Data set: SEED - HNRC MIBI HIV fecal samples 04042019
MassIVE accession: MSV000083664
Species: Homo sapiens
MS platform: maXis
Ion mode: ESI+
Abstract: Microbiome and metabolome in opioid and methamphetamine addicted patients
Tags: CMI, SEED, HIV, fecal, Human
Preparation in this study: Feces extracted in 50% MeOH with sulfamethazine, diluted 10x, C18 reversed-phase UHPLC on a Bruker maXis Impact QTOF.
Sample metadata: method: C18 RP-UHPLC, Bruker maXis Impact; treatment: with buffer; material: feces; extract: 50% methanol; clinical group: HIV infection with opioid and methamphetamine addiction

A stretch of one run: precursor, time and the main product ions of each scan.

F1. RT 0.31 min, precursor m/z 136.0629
strong (>30%): 110.0363 119.0363
medium (5-30%): 92.0258 93.0464 94.0419 120.0383 121.0405 136.0632
weak (<5%): 82.0413 120.0192

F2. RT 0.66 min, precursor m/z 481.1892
strong (>30%): 130.0425 481.1896
medium (5-30%): 152.0247 231.0848 231.1715 243.0874 261.0954 270.0295
weak (<5%): 319.1296 479.2054

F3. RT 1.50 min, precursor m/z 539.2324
strong (>30%): 539.2317
medium (5-30%): 319.1392 421.1681
weak (<5%): 84.0806 243.0827 261.1005 422.1727 434.1449

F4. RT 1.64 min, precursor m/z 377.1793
strong (>30%): 377.1787
medium (5-30%): 259.1156
weak (<5%): 96.0461 136.0753 162.0564 173.0806 199.0954 201.0760 264.0160 375.1597

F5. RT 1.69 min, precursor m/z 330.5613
strong (>30%): 162.0556
medium (5-30%): 144.0441 163.0594 190.0489 202.0200 220.0276 236.0267 246.0081 264.0182 282.0289

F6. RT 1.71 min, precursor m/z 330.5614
strong (>30%): 162.0557
medium (5-30%): 163.0592 200.0034 202.0186 220.0283 238.0388 246.0096 254.0329 264.0188 282.0304

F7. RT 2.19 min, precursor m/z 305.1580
strong (>30%): 305.1578
medium (5-30%): 84.0822 116.0712 123.0443 144.1017 146.0635 162.1311 188.0824 201.0561 275.1146

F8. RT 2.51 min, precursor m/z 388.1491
strong (>30%): 84.0821 116.0697 148.0408 164.1138 199.0287 219.0751 247.1115 269.0925 386.1658 388.1471

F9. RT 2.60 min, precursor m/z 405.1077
strong (>30%): 214.0482 403.1569
medium (5-30%): 215.0511 345.1547
weak (<5%): 84.0825 86.0980 116.0723 146.0603 153.0520 266.0338

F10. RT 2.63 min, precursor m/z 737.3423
strong (>30%): 143.0712 185.0825
medium (5-30%): 97.0289 113.0611 144.0743 161.0824 186.0835 203.0938 243.1236 261.1355

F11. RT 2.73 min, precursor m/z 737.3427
strong (>30%): 143.0711
medium (5-30%): 97.0294 101.0602 113.0611 119.0725 127.0395 161.0813 167.0716 185.0825 203.0910

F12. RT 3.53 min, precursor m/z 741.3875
strong (>30%): 741.3875

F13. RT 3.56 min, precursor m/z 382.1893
strong (>30%): 382.1890
medium (5-30%): 99.0452 180.1036 261.1319 303.1424 305.1558 331.1746 347.1683 349.1844 375.2012

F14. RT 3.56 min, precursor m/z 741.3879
strong (>30%): 741.3878
weak (<5%): 133.0871

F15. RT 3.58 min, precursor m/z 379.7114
strong (>30%): 87.0459 89.0616 99.0465 120.0827 133.0678 165.0554 180.1021 331.1714 349.1791 377.2451

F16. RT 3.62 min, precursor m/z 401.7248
strong (>30%): 89.0612 99.0454 133.0859 305.1581 331.1740 347.1670 349.1835 375.2000 391.1950 393.2102

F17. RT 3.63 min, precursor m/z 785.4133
strong (>30%): 785.4135
weak (<5%): 133.0878

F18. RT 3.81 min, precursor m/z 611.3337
strong (>30%): 345.1822 470.2657 486.2603 611.3316
medium (5-30%): 346.1851 471.2690 487.2639 608.3154
weak (<5%): 608.8190 609.3204

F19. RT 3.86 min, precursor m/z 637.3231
strong (>30%): 343.1663 344.1736 637.3222
medium (5-30%): 345.1768 469.2570 470.2609 512.2393
weak (<5%): 513.2423 633.8392

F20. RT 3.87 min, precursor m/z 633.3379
strong (>30%): 343.1660 344.1735 633.3376
medium (5-30%): 345.1770 469.2575 512.2390
weak (<5%): 133.0868 470.2621 630.3295 630.8317

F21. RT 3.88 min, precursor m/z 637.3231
strong (>30%): 343.1668 344.1736 637.3221
medium (5-30%): 345.1770 469.2570 470.2600 512.2398 633.8391 634.3401 634.8413

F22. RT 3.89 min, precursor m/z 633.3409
strong (>30%): 344.1737 633.3372
medium (5-30%): 89.0614 133.0868 343.1664 469.2572 630.3284 630.8300
weak (<5%): 437.2360 512.2390

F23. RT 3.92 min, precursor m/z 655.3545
strong (>30%): 655.3506
medium (5-30%): 89.0611 133.0870 652.3418 652.8438
weak (<5%): 177.1126 393.2090 437.2362 481.2632 653.3425

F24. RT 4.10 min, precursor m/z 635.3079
strong (>30%): 510.2242 511.2266 635.3072
medium (5-30%): 343.1297 512.2324
weak (<5%): 344.1321

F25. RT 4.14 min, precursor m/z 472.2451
strong (>30%): 180.1028
medium (5-30%): 168.0669 181.1069 303.1696 347.1603
weak (<5%): 124.0763 304.1756 348.1621

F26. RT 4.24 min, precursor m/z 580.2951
strong (>30%): 187.0911 359.1766 376.2031 377.2047 562.2836
medium (5-30%): 169.0798 180.1022 227.0820 360.1803 563.2905

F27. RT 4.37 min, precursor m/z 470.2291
strong (>30%): 345.1450
medium (5-30%): 180.1029 287.1402 346.1481 347.1599 412.2248
weak (<5%): 157.0626 317.1513 329.1505 348.1644

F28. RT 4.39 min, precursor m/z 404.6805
strong (>30%): 98.0073 127.0517 214.1198 250.1600
medium (5-30%): 100.0771 116.0177 156.0485 187.0912 197.0934 251.1633

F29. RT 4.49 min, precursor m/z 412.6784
strong (>30%): 98.0081 127.0501 135.1174 180.1020 360.1297 367.1659 368.1736
medium (5-30%): 133.1034 252.1756 361.1965

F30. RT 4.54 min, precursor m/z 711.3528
strong (>30%): 583.3474 585.3075 586.3117 708.4291
medium (5-30%): 180.1035 293.1289 448.2629 509.2751 708.3823 709.4372

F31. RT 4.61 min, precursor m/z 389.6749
strong (>30%): 98.0072 127.0515
medium (5-30%): 91.0558 100.0770 116.0176 131.0865 197.0928 214.1195 252.1746 361.1920

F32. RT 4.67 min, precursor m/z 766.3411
strong (>30%): 519.2426 536.2684 580.2584 581.2620
medium (5-30%): 98.0072 252.1752 422.2448 465.2507 520.2454 537.2706

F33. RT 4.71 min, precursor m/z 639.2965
strong (>30%): 180.1028 347.1620
medium (5-30%): 145.0990 181.1063 202.1191 230.1144 331.1643 332.1657 449.2554 564.2661

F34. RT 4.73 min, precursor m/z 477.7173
strong (>30%): 140.0541 214.0514 360.0439 378.0540 396.0668 448.2593 464.1267
medium (5-30%): 127.0513 171.0959 214.1201

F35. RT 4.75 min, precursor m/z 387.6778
strong (>30%): 98.0072 127.0516
medium (5-30%): 100.0773 116.0180 117.0720 131.0879 197.0919 214.1194 252.1735 361.1913

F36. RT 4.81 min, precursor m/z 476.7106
strong (>30%): 127.0515 140.0542 171.0967 214.1194 360.0439 378.0555 443.3272 448.2606 462.1124 465.2878

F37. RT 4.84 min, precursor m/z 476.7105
strong (>30%): 360.0439 378.0559 462.1105
medium (5-30%): 140.0535 171.0965 361.0479 384.2912 448.2586 463.1157 474.3207

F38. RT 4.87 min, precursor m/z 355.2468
strong (>30%): 355.2465
medium (5-30%): 119.0871 121.1014 135.1185 157.1014 159.1176 199.1497 308.2577 324.2910 336.2638

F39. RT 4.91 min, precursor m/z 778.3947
strong (>30%): 590.2972 591.3008 608.3072
medium (5-30%): 448.2597 592.3043 609.3104 778.3926
weak (<5%): 449.2652 503.2306 760.3818

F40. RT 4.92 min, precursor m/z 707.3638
strong (>30%): 582.2816 707.3640
medium (5-30%): 290.1035 343.1182 439.1881 457.1981 564.2697 583.2833 595.3506
weak (<5%): 397.1748

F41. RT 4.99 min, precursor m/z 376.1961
strong (>30%): 140.0536 171.0963
medium (5-30%): 100.0758 117.0718 127.0504 131.0862 141.0569 197.0949 214.1196 361.1901

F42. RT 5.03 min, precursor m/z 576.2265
strong (>30%): 344.0493 362.0599 430.1213 448.1330 576.2245
medium (5-30%): 346.0477 431.1254 432.1212 449.1357 450.1300

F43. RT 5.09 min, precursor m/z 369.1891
strong (>30%): 140.0540 171.0963
medium (5-30%): 91.0559 100.0772 117.0717 127.0519 131.0869 214.1201 278.1544 361.1921

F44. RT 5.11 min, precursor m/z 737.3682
strong (>30%): 567.2805 568.2830
medium (5-30%): 448.2602 465.2877 480.2119 491.2659 492.2706 569.2888
weak (<5%): 214.1188 449.2677

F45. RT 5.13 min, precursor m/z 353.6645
strong (>30%): 98.0073 140.0540 171.0962
medium (5-30%): 91.0558 117.0705 120.0811 127.0507 131.0865 138.0379 252.1750

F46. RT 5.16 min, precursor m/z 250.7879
strong (>30%): 98.0072 116.0180 140.0544
medium (5-30%): 86.0077 91.0546 99.0200 117.0713 141.0552 159.0242 171.0997

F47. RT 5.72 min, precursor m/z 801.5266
strong (>30%): 411.2513 413.2666
medium (5-30%): 412.2542 414.2702
weak (<5%): 373.2737

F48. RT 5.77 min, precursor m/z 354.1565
strong (>30%): 98.0073 140.0539
medium (5-30%): 91.0558 117.0713 131.0858 141.0569 171.0963 197.0753 252.1757
weak (<5%): 142.0499

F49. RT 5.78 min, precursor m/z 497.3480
strong (>30%): 93.0715 95.0870 131.0875 145.1022 149.0972 161.1331 163.1502 165.0921 221.1550 495.3275

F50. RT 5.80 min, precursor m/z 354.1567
strong (>30%): 98.0074 140.0539
medium (5-30%): 91.0546 117.0701 131.0861 138.0390 141.0560 171.0959 197.0750 252.1749

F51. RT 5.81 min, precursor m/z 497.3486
strong (>30%): 109.1021 131.0867 149.0975 159.1167 161.1335 163.1510 185.1325 219.1401 221.1537 495.3298

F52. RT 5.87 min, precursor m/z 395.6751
strong (>30%): 98.0073 140.0540 183.0767 197.0754
medium (5-30%): 91.0562 131.0873 153.0669 171.0958 228.0977 252.1172

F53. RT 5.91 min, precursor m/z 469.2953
strong (>30%): 469.2920
medium (5-30%): 107.0857 121.1010 133.1010 135.1181 149.0962 333.2423 415.2842 466.2820 467.2960

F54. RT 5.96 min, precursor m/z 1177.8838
strong (>30%): 357.2798 358.2829 375.2899
medium (5-30%): 339.2690 359.2859 376.2934 767.5812 785.5919 786.5950
weak (<5%): 787.5987

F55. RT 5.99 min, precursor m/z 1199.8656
strong (>30%): 415.2825
medium (5-30%): 413.2667 416.2859 433.2927 807.5731 808.5768
weak (<5%): 414.2706 417.2888

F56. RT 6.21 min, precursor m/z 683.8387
strong (>30%): 98.0076 140.0541 171.0963
medium (5-30%): 99.0104 197.0744 252.1758 361.1963 410.1894 576.8003 678.3865

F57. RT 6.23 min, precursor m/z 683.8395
strong (>30%): 98.0072 140.0548 171.0970
medium (5-30%): 99.0093 138.0372 252.1758 253.1805 378.2162 678.3872 681.4520

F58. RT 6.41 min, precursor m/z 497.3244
strong (>30%): 333.2405 497.3232
medium (5-30%): 334.2423
weak (<5%): 107.0871 119.0857 135.1199 149.0957 165.0917 423.2686 495.3156

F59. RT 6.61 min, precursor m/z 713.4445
strong (>30%): 713.4445

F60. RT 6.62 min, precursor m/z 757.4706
strong (>30%): 757.4708

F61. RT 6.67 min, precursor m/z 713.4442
strong (>30%): 713.4440

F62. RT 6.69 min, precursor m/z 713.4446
strong (>30%): 713.4440
weak (<5%): 421.2362

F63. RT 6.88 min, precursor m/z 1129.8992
strong (>30%): 359.2952
medium (5-30%): 341.2848 360.2986
weak (<5%): 323.2743 342.2879 361.3017

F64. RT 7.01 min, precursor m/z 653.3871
strong (>30%): 653.3876
weak (<5%): 353.2657 595.3831 596.3871 650.4219 650.4687 651.4137

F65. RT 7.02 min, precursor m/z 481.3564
strong (>30%): 107.0857 109.1028 119.0872 131.0855 149.0984 163.1510 165.0929 221.1538 223.1705 479.3284

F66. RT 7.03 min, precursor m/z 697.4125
strong (>30%): 697.4149
weak (<5%): 133.0870 289.1564 323.2562 324.2607 493.2744 639.4097 640.4198 694.4546 695.4656

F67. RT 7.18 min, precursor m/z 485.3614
strong (>30%): 395.2560 483.3098 485.3600
medium (5-30%): 119.0853 133.1032 321.2758 396.2607
weak (<5%): 95.0868 107.0861 113.0973

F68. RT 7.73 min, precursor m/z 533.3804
strong (>30%): 531.3647 533.3804
medium (5-30%): 95.0882 119.0871 131.0886 135.0826 161.1317 175.1504 281.1732 309.2039

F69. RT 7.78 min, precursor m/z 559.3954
strong (>30%): 557.3795 559.3960
medium (5-30%): 519.2621 543.4022 556.3881 557.3121 557.4496
weak (<5%): 279.1552 337.2325 544.4139

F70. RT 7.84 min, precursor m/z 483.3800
strong (>30%): 481.3637 483.3810
medium (5-30%): 243.2347 261.2390 480.3534 481.2950
weak (<5%): 80.9505 119.0876 133.1036 207.2112

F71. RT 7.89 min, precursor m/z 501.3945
strong (>30%): 499.3356
medium (5-30%): 81.0725 119.0864 135.1225 147.1172 149.0945 483.3908
weak (<5%): 95.0853 175.1531 291.2288

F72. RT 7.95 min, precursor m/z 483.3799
strong (>30%): 481.3634 483.3808
weak (<5%): 109.0691 119.0870 465.3675

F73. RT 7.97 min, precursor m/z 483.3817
strong (>30%): 483.3797
medium (5-30%): 481.3644
weak (<5%): 189.1650 321.2801 336.2634 453.3735 465.3665

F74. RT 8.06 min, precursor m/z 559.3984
strong (>30%): 559.3976
medium (5-30%): 120.9669 309.2036 333.2034 557.3760 557.4562
weak (<5%): 145.1015 173.1364 305.1861 337.2328

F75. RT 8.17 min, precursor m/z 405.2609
strong (>30%): 405.2620
medium (5-30%): 120.0812 125.0967

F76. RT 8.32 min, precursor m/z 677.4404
strong (>30%): 641.4387 641.9325 677.4428
medium (5-30%): 642.4385 642.9446
weak (<5%): 175.1328 638.4305 639.4397 674.5214

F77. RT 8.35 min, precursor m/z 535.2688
strong (>30%): 535.2723
medium (5-30%): 120.9673 142.0265 161.1344 164.0080 189.1632 435.2517 447.2230 507.2743 508.2773

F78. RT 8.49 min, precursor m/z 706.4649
strong (>30%): 706.4648
medium (5-30%): 566.5522 670.4578 670.9637 671.4572 703.5032 704.5097
weak (<5%): 184.0711 186.1260 567.5587

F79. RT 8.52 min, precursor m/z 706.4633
strong (>30%): 670.4553 706.4652
medium (5-30%): 566.5489 567.5543 670.9578 671.4550 671.9604 703.5093 704.5098
weak (<5%): 340.3230

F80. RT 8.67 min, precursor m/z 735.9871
strong (>30%): 699.4762 699.9754 735.9860
medium (5-30%): 117.0918 700.4814 700.9745
weak (<5%): 324.1863

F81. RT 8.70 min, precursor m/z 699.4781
strong (>30%): 699.4752
weak (<5%): 128.9570 582.3610 641.4135 661.4438 697.4946

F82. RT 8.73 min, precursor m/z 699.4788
strong (>30%): 699.4761
medium (5-30%): 117.0958 277.2128

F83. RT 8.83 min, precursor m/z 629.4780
strong (>30%): 223.0654 355.0715 627.4597 629.4738
medium (5-30%): 225.0450 285.0121 299.0647 356.0719 357.0667 371.1024

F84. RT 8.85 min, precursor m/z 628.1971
strong (>30%): 223.0663 267.0013 285.0102 299.0636 355.0707 356.0704 625.3924
medium (5-30%): 73.0484 281.0529 359.0311

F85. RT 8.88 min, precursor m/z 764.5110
strong (>30%): 764.5093
medium (5-30%): 103.0766 177.1184 235.1642 339.2739 357.2778 599.4590 728.5018 728.9944 729.4974

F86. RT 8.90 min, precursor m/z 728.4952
strong (>30%): 728.4978
medium (5-30%): 414.3029
weak (<5%): 243.2111 306.2799 561.3658

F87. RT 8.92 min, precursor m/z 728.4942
strong (>30%): 728.4983
medium (5-30%): 117.0896 337.2550 414.3017 415.3040
weak (<5%): 149.1325 304.1897 355.2575 389.2488

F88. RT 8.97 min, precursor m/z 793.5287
strong (>30%): 793.5311
medium (5-30%): 175.1324 757.5223 758.0204
weak (<5%): 117.0901 133.0854 651.4641 758.5143 759.0613 791.5743

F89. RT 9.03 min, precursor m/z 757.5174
strong (>30%): 757.5180
medium (5-30%): 754.5562 755.5582

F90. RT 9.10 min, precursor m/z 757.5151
strong (>30%): 757.5175
medium (5-30%): 754.5567 755.5574
weak (<5%): 81.0335 89.0647 117.0945 184.0753 224.8759

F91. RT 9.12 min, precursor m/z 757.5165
strong (>30%): 757.5167
medium (5-30%): 224.8740 754.5599
weak (<5%): 177.1141 184.0744 222.8769 389.2410 755.5504

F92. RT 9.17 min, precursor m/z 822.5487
strong (>30%): 822.5511
medium (5-30%): 164.9219 222.8798 252.2682 786.5378 787.0353 787.5348
weak (<5%): 384.7804 495.2805 788.0366

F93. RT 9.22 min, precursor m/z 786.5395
strong (>30%): 786.5411
weak (<5%): 80.9508 184.0735 215.1438

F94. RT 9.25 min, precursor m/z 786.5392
strong (>30%): 786.5408
weak (<5%): 117.0915 184.0773 401.2997 447.2921 563.3736

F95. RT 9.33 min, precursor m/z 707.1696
strong (>30%): 707.1675
medium (5-30%): 299.0652 357.0678
weak (<5%): 184.8860 223.0662 225.0586 301.0620 355.0713 360.0282 401.2964

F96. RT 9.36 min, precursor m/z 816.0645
strong (>30%): 816.0613
medium (5-30%): 184.0731
weak (<5%): 117.0921 467.3188 795.5449

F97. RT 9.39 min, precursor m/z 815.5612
strong (>30%): 815.5600
weak (<5%): 117.0911 184.0744 447.2831 506.3366 564.3849 621.4218 679.4600 808.2256

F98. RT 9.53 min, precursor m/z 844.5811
strong (>30%): 844.5807
weak (<5%): 175.1418 184.8893 186.1228 226.9484 415.3154 447.2962 505.3389 513.6762 621.4268

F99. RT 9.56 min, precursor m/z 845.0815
strong (>30%): 845.0823
weak (<5%): 117.0920 313.2001 371.2409 389.2495 415.3187 505.3381 621.4245 795.5491 843.5726

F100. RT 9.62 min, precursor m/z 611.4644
strong (>30%): 611.4625
medium (5-30%): 80.9500 319.2171 332.2359 590.0583 590.4025 590.7354 609.4428
weak (<5%): 135.1175 261.1446
